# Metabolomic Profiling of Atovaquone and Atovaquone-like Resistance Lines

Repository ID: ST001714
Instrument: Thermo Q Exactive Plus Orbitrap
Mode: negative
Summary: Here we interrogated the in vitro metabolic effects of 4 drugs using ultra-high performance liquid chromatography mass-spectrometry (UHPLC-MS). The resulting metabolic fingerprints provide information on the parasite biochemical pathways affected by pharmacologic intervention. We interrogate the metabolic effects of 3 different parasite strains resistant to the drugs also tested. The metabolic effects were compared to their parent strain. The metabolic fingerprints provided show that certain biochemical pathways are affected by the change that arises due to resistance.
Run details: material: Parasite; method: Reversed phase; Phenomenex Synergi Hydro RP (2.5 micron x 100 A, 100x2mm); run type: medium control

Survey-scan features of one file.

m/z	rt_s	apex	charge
155.865	429	2.9e6	-
162.839	430	1.2e6	-
197.807	432	2.0e7	1
195.811	432	1.6e7	-
201.802	432	2.0e6	1
160.842	432	1.3e6	-
193.815	432	9.7e5	-
134.895	432	2.2e7	-
136.891	432	7.3e6	-
214.113	432	3.6e6	1
135.894	432	2.4e6	1
130.944	432	1.1e6	-
132.900	433	1.1e6	-
191.020	434	1.1e6	1
270.139	434	9.7e5	1
132.946	434	5.2e7	1
234.802	436	1.9e6	-
233.803	436	8.2e5	-
235.800	436	7.3e5	-
236.799	436	1.8e6	-
230.801	436	1.4e6	-
216.928	436	1.4e6	-
231.802	436	1.3e6	-
234.799	436	1.2e6	-
232.801	436	1.2e6	-
228.803	436	1.2e6	-
233.800	436	1.2e6	-
238.801	436	7.1e5	-
236.804	436	7.0e5	-
154.928	437	1.8e6	-
200.098	440	5.4e6	-
202.095	441	3.7e6	-
139.015	458	2.2e6	1
257.164	462	3.0e6	-
256.160	464	2.2e7	-
258.157	464	1.5e7	1
199.969	466	1.8e7	1
146.867	466	6.8e5	-
128.060	467	1.0e6	-
128.016	467	1.8e6	-
128.049	468	3.3e6	-
127.995	468	8.3e5	-
129.032	468	3.5e6	1
128.242	469	9.5e5	-
128.035	469	2.2e9	1
164.012	469	1.1e8	1
94.981	469	1.3e6	-
144.030	470	9.9e6	1
87.045	470	1.4e6	-
128.241	470	9.6e5	-
126.020	471	2.4e6	1
183.974	471	2.3e6	-
127.829	471	1.9e6	-
257.078	471	2.4e7	1
226.012	471	4.3e6	1
128.061	471	1.4e6	-
185.994	472	2.6e6	-
187.991	472	8.1e5	-
185.994	476	2.3e6	-
128.050	476	1.3e6	-
139.015	476	8.7e5	1
197.808	478	2.6e6	-
195.811	478	1.9e6	-
154.928	478	1.9e6	-
199.805	478	1.3e6	-
194.946	478	1.0e6	-
156.925	478	7.5e5	-
210.038	480	8.0e5	-
134.894	481	5.9e6	-
200.098	481	3.8e6	-
94.925	481	1.1e6	-
92.928	482	1.7e6	-
203.082	488	1.1e7	1
239.059	488	2.6e6	1
116.893	490	2.9e6	-
114.895	490	2.1e6	-
178.844	490	7.5e5	-
180.842	490	7.0e5	-
289.995	491	1.1e6	1
118.890	491	7.8e5	-
141.017	506	2.5e7	1
217.003	506	3.5e6	1
103.040	506	2.9e6	1
116.972	506	2.5e6	1
116.928	506	2.4e6	-
194.095	506	2.1e6	1
121.029	506	1.9e6	-
223.020	506	1.7e6	1
127.001	506	1.6e6	-
89.024	506	1.4e6	-
130.944	506	1.3e6	-
130.087	506	1.1e6	-
178.973	506	9.7e5	-
159.102	506	7.7e5	1
87.045	508	2.9e6	1
119.947	517	1.6e6	-
97.965	517	1.1e6	-
181.947	517	7.3e5	-
124.984	523	1.3e7	1
159.965	523	1.8e6	-
243.899	524	3.4e6	-
245.894	524	1.3e6	-
161.913	525	4.8e6	-
146.966	531	1.7e7	-
225.926	531	1.6e6	-
231.943	531	9.2e5	-
254.135	531	8.6e5	-
143.991	535	2.5e6	1
97.965	536	8.2e5	-
119.947	537	1.6e6	-
128.035	541	3.5e6	1
96.970	546	3.3e6	-
92.928	546	8.9e5	-
89.024	546	7.3e5	1
134.895	547	3.0e6	-
136.892	547	9.7e5	-
154.928	547	8.7e5	-
136.040	553	6.9e5	1
103.040	555	3.5e6	1
185.043	555	8.3e5	-
116.972	556	1.6e6	-
141.017	559	2.6e7	-
223.020	559	1.9e6	-
178.973	559	8.9e5	1
196.092	559	7.3e5	-
194.095	561	2.1e6	-
127.001	561	1.5e6	-
218.139	562	2.2e6	1
151.061	562	1.4e6	1
142.020	564	1.2e6	-
130.944	568	2.1e6	-
116.929	570	4.2e6	-
115.921	570	1.6e6	-
144.045	571	8.1e5	-
214.181	615	5.7e6	1
327.234	630	6.9e5	1
299.006	632	2.6e6	1
217.003	632	1.4e7	1
202.988	632	1.4e6	1
192.959	632	1.1e6	1
160.936	632	8.8e5	-
374.993	632	6.9e5	1
234.976	633	3.3e6	1
126.905	638	1.1e6	-
117.019	661	1.4e6	1
214.181	664	6.4e6	1
218.103	682	1.6e7	1
254.080	682	4.0e6	1
300.107	682	9.2e5	1
209.059	693	7.2e5	1
147.066	701	1.3e6	1
121.030	704	3.5e6	1
172.040	713	1.8e6	1
169.048	723	4.6e6	1
245.034	723	1.1e6	-
197.079	723	8.8e5	1
246.171	723	7.1e5	1
218.140	726	3.6e6	-
194.095	726	1.9e6	1
172.098	739	1.2e6	-
191.093	743	8.9e5	-
200.166	744	7.0e5	1
145.050	747	1.2e6	-
187.061	751	8.3e5	1
233.103	758	6.9e5	1
235.072	762	1.2e6	1
159.066	765	7.3e5	1
243.081	767	3.1e6	1
117.056	769	8.9e5	-
145.087	770	3.2e6	1
258.207	774	7.3e5	1
112.986	777	2.1e6	-
173.082	777	1.3e6	1
129.019	781	1.2e6	1
145.051	783	1.0e6	-
228.197	787	1.6e6	-
191.092	787	4.1e6	1
265.083	789	5.1e6	1
161.082	789	9.8e5	1
164.035	794	1.8e6	1
143.071	796	1.1e6	-
230.176	804	8.6e5	1
131.071	804	1.0e6	1
155.071	812	3.2e6	-
311.001	812	2.0e6	1
159.066	812	7.9e5	1
115.040	814	8.6e5	1
348.185	814	7.3e5	1
201.077	815	1.3e6	1
172.040	815	1.3e6	1
576.077	818	1.3e6	1
314.877	818	6.9e5	-
292.895	819	4.8e6	1
520.014	819	2.3e6	1
194.927	820	1.8e8	1
195.926	820	2.5e6	-
176.917	820	2.0e6	-
140.967	822	1.1e6	-
189.982	826	7.0e5	1
216.909	827	2.2e6	-
